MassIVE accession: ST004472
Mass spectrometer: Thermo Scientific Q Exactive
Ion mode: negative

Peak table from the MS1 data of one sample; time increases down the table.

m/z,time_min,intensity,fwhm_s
115.004,4.94,4.9e4,56
298.913,4.94,4.0e4,28
221.104,4.96,1.2e5,51
109.041,4.99,2.6e5,40
176.983,4.99,5.1e4,46
134.973,5.01,6.0e4,47
209.045,5.04,2.1e5,46
146.966,5.06,1.5e5,33
205.062,5.06,1.4e5,10
147.032,5.06,4.6e4,66
147.066,5.09,1.0e5,50
149.044,5.09,6.1e4,98
193.072,5.09,5.3e4,15
156.991,5.11,4.5e4,69
136.040,5.14,1.7e5,16
119.947,5.14,1.5e5,21
105.038,5.14,1.2e5,97
247.120,5.16,9.6e4,21
286.912,5.16,6.0e4,13
209.934,5.16,5.7e4,22
74.962,5.16,5.1e4,19
121.944,5.16,5.1e4,19
210.931,5.19,2.5e5,21
95.010,5.19,5.8e4,12
250.981,5.21,1.8e5,18
252.978,5.21,6.2e4,18
312.908,5.24,1.2e5,24
155.027,5.26,2.0e5,122
157.024,5.26,5.8e4,123
166.051,5.29,1.0e5,28
206.082,5.29,7.8e4,43
110.025,5.29,7.6e4,18
346.091,5.29,6.9e4,56
242.176,5.29,6.7e4,45
190.037,5.29,6.6e4,66
234.048,5.29,5.6e4,19
223.029,5.31,1.4e5,19
225.026,5.31,1.2e5,19
335.125,5.34,3.7e5,21
173.004,5.34,2.7e5,12
329.153,5.34,2.6e5,19
184.061,5.34,1.3e5,21
167.836,5.34,6.9e4,30
135.895,5.34,5.3e4,19
169.833,5.34,5.2e4,33
134.895,5.36,4.5e5,21
330.919,5.36,3.6e5,21
171.056,5.36,3.1e5,12
371.101,5.36,2.8e5,16
276.978,5.36,2.7e5,14
130.996,5.36,2.1e5,26
136.892,5.36,1.4e5,21
305.114,5.36,9.3e4,24
108.902,5.36,7.1e4,66
152.884,5.36,4.8e4,22
212.031,5.36,4.5e4,16
150.886,5.36,4.3e4,26
210.034,5.36,4.3e4,16
221.053,5.36,4.3e4,24
128.999,5.39,3.1e5,26
96.970,5.39,2.6e5,89
98.967,5.39,1.1e5,64
252.054,5.39,1.0e5,38
283.084,5.39,7.8e4,38
275.981,5.39,6.0e4,16
97.965,5.39,5.9e4,24
337.071,5.39,5.7e4,24
144.035,5.41,1.8e5,86
329.923,5.41,7.9e4,21
335.090,5.41,4.8e4,17
146.032,5.44,1.2e5,47
174.964,5.44,4.0e4,107
116.004,5.46,1.9e5,70
111.020,5.46,5.4e4,35
110.899,5.46,4.4e4,66
118.001,5.49,1.2e5,61
171.056,5.56,2.1e5,38
171.004,5.56,8.3e4,91
203.034,5.56,7.8e4,47
158.125,5.64,4.2e4,71
172.048,5.71,7.0e4,112
170.051,5.74,1.1e5,113
222.010,5.74,9.0e4,89
169.007,5.74,8.9e4,100
257.068,5.81,9.4e4,15
135.045,5.87,4.2e5,69
226.004,5.89,5.6e4,74
276.057,5.91,4.6e4,90
252.039,5.94,4.4e4,113
224.007,5.97,1.2e5,91
278.054,5.97,6.0e4,100
105.989,5.97,4.4e4,160
281.249,5.99,1.6e5,6
333.109,6.09,7.7e4,66
225.051,6.11,5.5e4,111
301.107,6.14,1.2e5,35
335.125,6.29,1.7e5,29
371.101,6.31,1.2e5,29
236.033,6.33,5.2e4,25
218.933,6.53,5.5e4,23
330.980,6.53,4.1e4,27
149.997,6.58,4.8e4,16
168.136,6.63,2.2e5,9
332.153,6.65,4.9e4,34
170.071,6.67,1.2e5,34
150.114,6.67,7.2e4,36
204.136,6.67,4.9e4,39
121.053,6.70,7.5e4,36
136.863,6.70,4.9e4,16
309.171,6.70,4.3e4,43
220.147,6.72,5.7e4,43
658.000,6.72,4.8e4,23
222.080,6.72,4.0e4,46
236.105,6.74,2.5e5,37
221.154,6.74,1.5e5,37
203.042,6.74,1.4e5,23
227.087,6.74,1.2e5,23
223.054,6.74,5.7e4,111
173.004,6.77,2.1e5,13
108.045,6.77,1.6e5,40
120.045,6.77,4.8e4,44
205.039,6.77,4.8e4,21
218.934,6.79,1.2e5,16
349.996,6.79,4.1e4,81
169.064,6.82,8.0e4,39
242.078,6.82,5.4e4,53
147.012,6.82,5.1e4,23
151.062,6.84,7.9e4,54
360.120,6.84,7.1e4,30
136.040,6.84,6.3e4,41
115.040,6.86,3.9e5,26
167.996,6.86,1.8e5,13
213.052,6.86,1.2e5,33
287.612,6.86,9.2e4,9
92.034,6.89,3.7e5,44
168.136,6.89,2.0e5,13
223.038,6.89,5.8e4,50
89.043,6.91,1.5e5,44
328.169,6.91,8.2e4,37
569.994,6.91,6.2e4,40
781.673,6.91,4.6e4,16
143.028,6.91,4.6e4,14
149.998,6.91,4.4e4,11
141.029,6.91,4.4e4,14
840.668,6.91,4.3e4,23
183.041,6.93,5.8e4,31
782.339,6.96,5.0e4,24
355.484,6.96,4.0e4,9
288.620,6.98,1.2e5,7
182.057,6.98,8.0e4,41
221.139,6.98,4.5e4,23
927.674,6.98,4.0e4,24
211.036,7.00,1.1e5,30
135.048,7.00,6.6e4,34
375.114,7.00,5.1e4,37
70.927,7.00,4.8e4,7
142.919,7.00,4.6e4,7
74.024,7.03,3.0e5,41
121.032,7.03,2.1e5,43
213.017,7.03,8.6e4,41
117.038,7.03,6.2e4,43
217.031,7.03,5.1e4,26
325.008,7.03,4.6e4,41
219.140,7.05,1.4e5,26
179.035,7.05,1.1e5,13
158.871,7.05,4.3e4,113
221.041,7.08,1.7e5,44
165.056,7.08,1.2e5,9
295.609,7.10,2.2e5,7
218.934,7.10,1.3e5,31
309.088,7.10,4.7e4,7
296.617,7.12,3.1e5,7
135.020,7.12,1.6e5,6
91.030,7.12,1.0e5,7
220.930,7.12,4.3e4,38
149.024,7.15,2.3e5,49
327.181,7.15,9.3e4,7
167.035,7.15,9.1e4,31
885.549,7.17,3.3e5,6
391.070,7.17,1.3e5,14
241.030,7.17,1.2e5,11
243.046,7.17,9.4e4,10
311.104,7.17,9.1e4,6
312.088,7.17,6.0e4,6
243.027,7.17,5.2e4,9
393.067,7.17,4.0e4,13
514.284,7.19,4.2e5,7
252.054,7.19,3.7e5,6
127.897,7.19,3.3e5,18
254.052,7.19,1.5e5,6
172.088,7.19,1.3e5,7
137.083,7.19,1.2e5,10
172.040,7.19,1.2e5,16
578.302,7.19,1.2e5,6
197.072,7.19,1.1e5,6
216.078,7.19,8.9e4,10
136.862,7.19,8.2e4,13
327.077,7.19,6.2e4,7
215.070,7.19,5.9e4,13
160.051,7.19,5.7e4,11
134.866,7.22,2.9e5,21
188.035,7.22,2.2e5,7
136.863,7.22,2.1e5,18
147.066,7.22,1.5e5,14
541.495,7.22,9.5e4,33
599.491,7.22,8.9e4,34
834.676,7.22,8.1e4,33
143.028,7.22,7.6e4,13
70.965,7.22,7.4e4,13
178.051,7.24,3.5e5,7
165.078,7.24,2.7e5,14
224.166,7.24,1.7e5,10
622.998,7.24,1.5e5,38
624.995,7.24,1.4e5,37
429.651,7.24,1.2e5,30
606.327,7.24,8.7e4,11
942.014,7.24,7.3e4,31
567.997,7.24,6.9e4,31
589.326,7.24,5.8e4,14
838.006,7.27,4.1e5,31
785.003,7.27,1.9e5,10
944.011,7.27,1.3e5,33
568.996,7.27,1.2e5,11
874.006,7.27,1.0e5,30
594.499,7.27,1.0e5,36
764.672,7.27,9.7e4,8
871.343,7.27,7.6e4,31
141.030,7.27,7.5e4,13
781.008,7.27,6.6e4,43
979.345,7.27,6.3e4,26
944.676,7.27,5.6e4,33
917.511,7.27,5.1e4,21
251.115,7.27,4.7e4,10
350.995,7.27,4.1e4,11
836.009,7.29,2.9e5,33
516.991,7.29,2.5e5,31
836.675,7.29,2.0e5,30
623.996,7.29,1.9e5,34
595.497,7.29,1.6e5,34
598.493,7.29,1.4e5,33
835.010,7.29,1.3e5,31
439.483,7.29,1.2e5,31
193.062,7.29,1.1e5,6
784.004,7.29,1.0e5,31
195.888,7.29,9.4e4,31
834.012,7.29,9.3e4,11
872.009,7.29,8.8e4,30
357.481,7.29,7.8e4,16
927.674,7.29,7.7e4,31
193.893,7.29,7.4e4,31
926.343,7.29,7.3e4,30
841.333,7.29,6.5e4,34
838.339,7.29,6.1e4,8
757.502,7.29,4.8e4,7
229.956,7.29,4.2e4,33
924.345,7.29,4.2e4,14
487.494,7.31,2.3e5,30
380.489,7.31,2.2e5,31
692.670,7.31,2.0e5,30
300.984,7.31,1.8e5,30
481.988,7.31,1.6e5,27
621.999,7.31,1.6e5,41
544.491,7.31,1.5e5,33
307.974,7.31,1.4e5,31
458.995,7.31,1.4e5,31
676.999,7.31,1.4e5,30
130.087,7.31,1.2e5,11
570.993,7.31,1.2e5,30
698.661,7.31,1.0e5,31
782.340,7.31,1.0e5,28
587.994,7.31,9.7e4,13
642.995,7.31,9.4e4,30
571.992,7.31,7.9e4,33
330.980,7.31,7.8e4,31
409.092,7.31,5.3e4,6
593.500,7.31,4.8e4,30
197.884,7.31,4.7e4,26
733.997,7.31,4.5e4,10
597.494,7.34,1.8e5,38
235.049,7.34,5.5e4,7
819.673,7.34,5.1e4,24
329.981,7.36,9.5e4,30
836.507,7.36,8.7e4,28
233.045,7.36,5.1e4,13
424.991,7.36,4.5e4,20
427.654,7.38,3.4e5,30
550.662,7.38,1.4e5,30
462.324,7.38,1.4e5,26
835.342,7.38,1.3e5,28
141.029,7.38,1.3e5,30
479.992,7.38,1.2e5,27
70.965,7.38,1.2e5,33
143.027,7.38,1.2e5,30
873.340,7.38,1.2e5,28
695.001,7.38,1.1e5,27
660.663,7.38,1.0e5,28
927.008,7.38,9.9e4,31
87.999,7.38,9.2e4,30
695.665,7.38,9.1e4,27
72.963,7.38,9.0e4,30
196.063,7.38,8.7e4,33
604.331,7.38,8.1e4,26
781.675,7.38,7.4e4,27
194.065,7.38,7.0e4,33
693.669,7.38,6.8e4,11
925.677,7.38,6.5e4,26
437.486,7.41,3.5e5,30
596.496,7.41,2.0e5,33
277.478,7.41,1.9e5,30
481.323,7.41,1.7e5,27
543.492,7.41,1.7e5,33
514.993,7.41,1.6e5,30
386.480,7.41,1.1e5,27
928.340,7.41,7.9e4,27
604.996,7.41,7.8e4,27
257.925,7.41,4.4e4,34
978.014,7.41,4.4e4,14
198.062,7.41,4.3e4,21
644.326,7.41,4.2e4,13
494.483,7.41,4.2e4,9
332.478,7.43,4.3e5,30
496.993,7.43,2.8e5,30
518.655,7.43,1.6e5,28
519.986,7.43,1.4e5,34
542.494,7.43,1.4e5,33
190.054,7.43,1.2e5,6
640.998,7.43,1.1e5,28
479.326,7.43,1.1e5,30
696.331,7.43,9.7e4,30
555.322,7.43,9.1e4,23
278.477,7.43,8.7e4,31
355.484,7.43,6.9e4,27
586.663,7.43,6.3e4,28
890.508,7.43,6.2e4,16
804.001,7.43,5.7e4,33
430.316,7.43,5.5e4,33
749.667,7.43,4.8e4,11
304.978,7.46,1.5e5,28
425.657,7.46,1.5e5,28
801.338,7.46,1.0e5,28
545.489,7.46,8.9e4,33
447.984,7.46,8.5e4,26
356.483,7.46,7.7e4,27
197.958,7.46,7.6e4,34
874.672,7.46,6.8e4,31
600.490,7.46,5.0e4,48
276.480,7.48,2.9e5,28
173.004,7.48,2.8e5,37
840.003,7.48,2.2e5,34
784.337,7.48,1.8e5,27
178.949,7.48,1.5e5,34
493.485,7.48,1.1e5,28
196.973,7.48,1.1e5,31
785.668,7.48,1.0e5,19
140.923,7.48,9.9e4,19
142.919,7.48,9.8e4,19
461.658,7.48,9.3e4,27
231.992,7.48,7.3e4,9
675.002,7.48,6.7e4,37
392.318,7.48,5.8e4,28
870.679,7.48,5.1e4,20
478.660,7.48,4.8e4,23
464.486,7.48,4.2e4,16
694.001,7.50,4.4e5,30
696.664,7.50,4.0e5,30
252.973,7.50,3.4e5,33
693.336,7.50,3.2e5,30
517.323,7.50,2.5e5,28
697.996,7.50,1.6e5,30
333.477,7.50,1.6e5,31
659.331,7.50,1.5e5,16
459.994,7.50,1.3e5,31
838.504,7.50,1.3e5,28
412.982,7.50,1.3e5,30
640.332,7.50,1.2e5,27
70.965,7.50,1.2e5,11
143.028,7.50,1.2e5,11
625.993,7.50,1.2e5,37
659.998,7.50,1.1e5,27
569.994,7.50,1.1e5,34
136.863,7.50,9.8e4,7
787.000,7.50,9.8e4,30
765.338,7.50,9.6e4,28
87.999,7.50,9.2e4,9
875.337,7.50,8.8e4,30
196.064,7.50,8.7e4,9
276.932,7.50,8.6e4,34
661.328,7.50,8.1e4,20
180.947,7.50,7.7e4,31
587.329,7.50,7.5e4,27
349.996,7.50,6.9e4,27
945.343,7.50,6.8e4,23
787.665,7.50,6.3e4,9
468.980,7.50,6.1e4,33
728.671,7.50,5.9e4,28
624.660,7.50,5.4e4,9
942.680,7.50,5.2e4,28
946.507,7.50,5.1e4,14
677.997,7.50,4.9e4,37
918.506,7.50,4.4e4,10
